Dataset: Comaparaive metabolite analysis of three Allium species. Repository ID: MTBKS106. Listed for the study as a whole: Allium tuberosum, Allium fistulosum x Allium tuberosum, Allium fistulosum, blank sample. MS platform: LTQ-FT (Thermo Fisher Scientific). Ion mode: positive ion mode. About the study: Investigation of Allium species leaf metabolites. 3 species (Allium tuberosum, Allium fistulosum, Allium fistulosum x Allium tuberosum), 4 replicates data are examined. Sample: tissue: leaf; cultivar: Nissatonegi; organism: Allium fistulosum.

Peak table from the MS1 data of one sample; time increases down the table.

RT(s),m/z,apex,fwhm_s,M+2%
873,268.061,1.4e4,14,-
875,380.032,6.6e4,25,-
878,207.113,4.2e4,7,-
878,198.185,1.9e4,31,-
878,334.149,1.5e4,17,-
880,306.998,6.1e4,13,-
882,390.048,2.4e4,10,-
882,312.129,1.9e4,15,-
882,386.014,1.7e4,12,-
882,208.082,1.6e4,22,-
882,190.071,1.5e4,27,-
883,166.086,8.6e4,6,-
883,306.999,5.1e4,22,-
883,324.069,1.4e4,32,-
885,249.206,3.1e4,76,-
885,463.130,2.8e4,35,-
885,470.357,1.6e4,42,-
886,698.248,3.6e4,18,-
886,381.035,1.5e4,98,-
890,142.097,4.2e4,15,-
891,166.084,3.6e4,12,-
891,810.891,1.7e4,18,-
893,460.180,4.6e4,12,-
893,414.284,3.3e4,7,-
895,142.097,4.0e4,22,-
895,628.222,3.2e4,13,-
896,1103.699,1.8e4,25,-
898,480.171,3.1e4,6,-
901,274.006,5.6e4,12,-
901,195.087,3.3e4,10,-
901,810.431,2.4e4,30,-
904,224.012,5.4e4,10,-
904,698.249,3.2e4,15,-
904,935.265,2.2e4,7,-
904,241.074,1.8e4,15,-
904,359.749,1.8e4,25,-
906,396.089,3.2e4,19,-
908,266.232,4.3e4,47,-
908,667.206,1.5e4,12,-
910,142.097,3.9e4,37,-
910,684.232,2.1e4,20,-
910,582.206,1.4e4,33,-
912,389.111,1.3e4,9,-
913,195.088,2.5e4,22,-
913,251.061,2.4e4,22,-
915,250.128,3.3e4,8,-
915,208.062,2.0e4,12,-
915,227.983,1.9e4,41,-
915,746.233,1.8e4,15,-
915,324.202,1.5e4,8,-
917,812.417,1.6e4,28,-
917,220.118,1.5e4,10,-
917,711.196,1.4e4,10,-
918,391.284,2.4e4,34,-
925,203.139,7.4e4,5,-
925,307.000,3.4e4,8,-
926,510.181,1.4e4,6,-
928,203.139,9.5e4,6,-
928,266.232,4.4e4,35,-
928,142.098,3.8e4,8,-
931,307.000,3.9e4,8,-
931,540.611,2.9e4,41,-
933,195.088,2.5e4,11,-
934,444.092,8.8e4,30,-
934,442.077,2.7e4,16,-
936,224.012,6.6e4,55,-
936,274.006,5.2e4,16,-
938,787.207,1.4e4,13,-
938,787.153,1.4e4,8,-
939,540.946,2.5e4,34,-
943,195.087,2.3e4,19,-
945,873.137,2.6e4,10,-
945,810.432,2.2e4,11,-
947,434.583,5.0e4,14,-
949,274.006,4.7e4,64,-
949,142.097,4.3e4,15,-
949,249.206,3.2e4,48,-
949,668.238,3.1e4,14,-
949,773.243,1.9e4,10,-
951,227.983,2.6e4,17,-
951,810.949,1.3e4,76,-
953,558.585,2.2e4,19,-
955,645.249,3.3e4,11,-
958,266.232,4.2e4,41,-
958,537.149,3.7e4,144,-
958,323.170,2.7e4,7,-
958,539.616,1.4e4,9,-
960,539.628,1.6e4,17,-
962,321.067,6.2e4,21,-
962,325.113,3.6e4,23,-
962,523.185,3.2e4,19,-
962,359.748,1.9e4,46,-
964,284.207,2.3e4,10,-
964,599.092,1.7e4,12,-
966,368.074,3.2e4,8,-
968,681.223,2.5e4,16,-
968,348.165,2.2e4,10,-
970,142.097,4.1e4,30,-
970,195.088,2.6e4,52,-
970,558.066,1.8e4,17,-
